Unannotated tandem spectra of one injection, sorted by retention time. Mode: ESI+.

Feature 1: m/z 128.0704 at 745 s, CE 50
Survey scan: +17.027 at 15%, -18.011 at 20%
82.065 81
128.070 100

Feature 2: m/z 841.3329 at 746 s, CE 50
1603.588 62
2398.436 62
5699.409 100

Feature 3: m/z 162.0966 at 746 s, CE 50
40.928 15
80.985 14
96.927 14
115.088 100

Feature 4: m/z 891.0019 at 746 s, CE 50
885.307 100

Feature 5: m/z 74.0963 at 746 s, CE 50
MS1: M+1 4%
46.065 11
74.096 100

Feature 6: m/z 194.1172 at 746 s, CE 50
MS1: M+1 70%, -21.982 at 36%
58.065 25
107.049 19
131.894 8
135.044 100
194.117 47

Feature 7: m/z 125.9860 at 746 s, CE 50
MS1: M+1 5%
40.280 14
49.533 18
59.759 17
69.657 15
73.729 17
77.127 18
84.960 20
108.044 100

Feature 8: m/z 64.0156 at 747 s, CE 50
50.284 100
52.503 89
58.747 89

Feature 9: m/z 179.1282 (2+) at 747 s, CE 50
88.014 100
145.717 84
170.445 97
252.294 92

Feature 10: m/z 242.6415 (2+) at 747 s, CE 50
58.065 64
67.054 21
74.024 17
84.081 100
88.039 74
98.078 16
134.045 27
153.612 28
185.128 29
240.171 56
242.642 36
306.218 39
351.239 21
369.250 21

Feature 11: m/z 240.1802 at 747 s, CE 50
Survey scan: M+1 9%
59.568 81
84.489 95
104.747 100
214.108 81

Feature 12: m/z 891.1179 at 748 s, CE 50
654.361 100

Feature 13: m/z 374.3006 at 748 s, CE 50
57.653 75
81.110 82
103.535 74
105.728 75
109.652 100
136.376 89
139.270 79
166.011 97
172.353 89
196.777 84
221.489 88

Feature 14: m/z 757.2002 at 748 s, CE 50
84.081 100
86.097 66
110.071 96
263.177 61

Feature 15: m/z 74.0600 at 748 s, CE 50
46.065 100
74.060 7

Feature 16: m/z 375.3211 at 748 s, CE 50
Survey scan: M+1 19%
77.911 91
129.502 91
262.627 100
278.626 92
357.070 82

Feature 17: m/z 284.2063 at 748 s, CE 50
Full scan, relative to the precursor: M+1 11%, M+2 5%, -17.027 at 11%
50.927 92
90.956 100
179.109 97
180.953 92
202.870 97

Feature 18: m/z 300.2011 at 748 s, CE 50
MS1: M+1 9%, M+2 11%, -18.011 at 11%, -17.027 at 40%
66.835 63
71.639 70
196.998 100
249.465 70

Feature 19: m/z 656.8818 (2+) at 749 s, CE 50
341.887 100
375.615 94

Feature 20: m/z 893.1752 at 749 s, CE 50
95.061 36
110.071 100
140.060 36
145.086 35
174.010 43
203.049 33
415.258 43
487.881 41
615.725 40

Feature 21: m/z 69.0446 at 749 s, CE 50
44.338 14
44.926 15
55.798 16
58.556 14
66.495 14
69.045 100

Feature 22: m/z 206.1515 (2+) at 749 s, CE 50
52.012 11
54.342 12
55.323 12
56.669 12
58.065 39
60.081 13
70.065 16
84.081 36
96.180 11
124.397 10
206.152 100
228.425 12
241.158 11

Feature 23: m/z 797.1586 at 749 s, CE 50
406.865 77
417.647 83
418.601 89
471.051 77
484.285 73
513.475 81
563.844 75
602.283 82
621.340 96
647.798 83
680.343 92
700.497 92
768.461 83
795.181 100

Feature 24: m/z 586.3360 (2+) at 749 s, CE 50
140.824 92
141.752 88
169.231 95
187.059 98
221.584 92
249.449 99
273.351 89
282.397 92
336.431 88
382.881 91
546.399 92
875.757 100
1085.367 96
1142.357 100

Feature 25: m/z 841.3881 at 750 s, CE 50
507.453 93
575.760 100

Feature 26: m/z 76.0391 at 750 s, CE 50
76.039 100

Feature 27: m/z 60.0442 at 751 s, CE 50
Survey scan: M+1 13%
42.034 2
43.018 34
60.044 100

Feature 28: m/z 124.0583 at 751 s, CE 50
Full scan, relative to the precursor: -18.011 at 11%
81.053 22
124.059 100

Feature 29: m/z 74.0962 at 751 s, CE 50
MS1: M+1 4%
46.065 10
74.096 100

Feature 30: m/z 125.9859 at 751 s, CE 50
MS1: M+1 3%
44.505 18
49.632 19
54.234 16
108.044 100

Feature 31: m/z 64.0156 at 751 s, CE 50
40.743 87
61.897 100

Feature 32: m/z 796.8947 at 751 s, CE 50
886.099 87
4561.422 100

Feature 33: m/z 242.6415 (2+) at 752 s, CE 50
58.065 62
67.054 24
84.081 100
88.039 60
98.078 14
134.045 27
153.613 29
185.127 22
195.149 20
240.171 45
242.642 30
306.217 35
351.239 16
369.249 18

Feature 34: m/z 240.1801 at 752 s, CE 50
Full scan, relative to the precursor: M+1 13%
50.655 83
67.324 95
85.809 100
90.820 81
105.753 100
112.108 99
160.810 98

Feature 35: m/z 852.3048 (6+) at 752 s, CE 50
619.368 100
710.239 96

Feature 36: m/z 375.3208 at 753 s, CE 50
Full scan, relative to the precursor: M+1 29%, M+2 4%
75.601 100
147.610 73

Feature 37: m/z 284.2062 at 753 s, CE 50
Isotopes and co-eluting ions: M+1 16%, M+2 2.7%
54.772 100
54.940 86
84.233 96
132.525 87
148.380 82
190.157 89
193.609 94

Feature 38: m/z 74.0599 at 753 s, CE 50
46.065 100
74.060 9

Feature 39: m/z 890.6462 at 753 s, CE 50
523.312 100

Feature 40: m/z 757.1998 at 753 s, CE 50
84.081 57
110.071 100
656.401 29

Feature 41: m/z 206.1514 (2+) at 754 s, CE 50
58.065 38
74.763 12
84.081 49
92.281 14
109.623 11
121.377 12
138.580 12
141.355 13
206.152 100
241.154 15
329.393 12

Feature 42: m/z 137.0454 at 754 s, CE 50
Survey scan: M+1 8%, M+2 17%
63.657 8
137.045 100

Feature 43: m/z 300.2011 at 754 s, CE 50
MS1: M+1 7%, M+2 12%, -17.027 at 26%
125.870 91
160.482 100

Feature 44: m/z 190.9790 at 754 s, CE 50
47.678 100
65.482 77
72.274 84
79.457 83
86.142 73
105.963 78
116.047 81
120.485 82
134.198 71

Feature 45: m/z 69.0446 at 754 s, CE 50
46.320 11
62.924 11
69.045 100

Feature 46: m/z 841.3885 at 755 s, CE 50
588.866 98
691.843 100

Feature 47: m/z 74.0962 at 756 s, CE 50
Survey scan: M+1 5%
46.065 11
74.096 100

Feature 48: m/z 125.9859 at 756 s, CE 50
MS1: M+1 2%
84.960 37
87.912 17
94.890 19
108.044 100

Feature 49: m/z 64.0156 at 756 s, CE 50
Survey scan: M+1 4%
56.641 100

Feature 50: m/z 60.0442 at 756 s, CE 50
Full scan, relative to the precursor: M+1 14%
42.034 2
43.018 38
56.791 1
60.044 100

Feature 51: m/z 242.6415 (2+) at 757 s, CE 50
58.065 52
80.601 18
84.081 100
88.040 47
90.998 18
98.078 27
101.360 18
134.045 18
149.912 17
167.547 18
179.629 21
240.170 53
251.461 18
306.218 30

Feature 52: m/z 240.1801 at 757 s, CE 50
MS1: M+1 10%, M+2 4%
103.889 83
118.471 100

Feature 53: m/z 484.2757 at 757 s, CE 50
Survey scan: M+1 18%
58.065 69
84.081 100
347.842 42
484.274 78

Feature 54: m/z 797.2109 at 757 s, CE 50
488.274 100
493.680 87
699.838 91

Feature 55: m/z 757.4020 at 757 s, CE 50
84.081 69
86.096 32
89.087 31
110.028 30
110.071 100
150.946 30
158.874 38
242.180 35
302.265 45
330.675 32

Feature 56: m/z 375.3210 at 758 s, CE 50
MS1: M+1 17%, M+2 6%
126.054 95
139.913 94
160.998 84
196.069 100

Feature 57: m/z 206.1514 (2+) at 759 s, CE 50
58.065 40
70.271 15
84.081 42
129.295 14
135.804 12
206.152 100
228.437 15
326.690 13

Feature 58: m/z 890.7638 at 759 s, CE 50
413.808 91
413.874 100
829.196 91

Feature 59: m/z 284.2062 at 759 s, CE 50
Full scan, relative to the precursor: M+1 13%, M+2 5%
62.078 83
71.104 100
88.074 98
89.870 88
99.077 96
104.908 83
144.867 98
159.172 84
165.827 85
171.088 83
187.149 92
207.016 89
246.067 91
246.118 82

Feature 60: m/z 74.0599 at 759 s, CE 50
46.065 100
74.060 8

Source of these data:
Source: Homo sapiens (uninfected)
Acquired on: Thermo Orbitrap Exploris 240
Run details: material: red blood cells; treatment: vehicle (DMSO); health: uninfected; time: 12 h; chromatography: HILIC; Atlantis Premier BEH Z-HILIC (100 x 2.1mm, 1.7um)
Project: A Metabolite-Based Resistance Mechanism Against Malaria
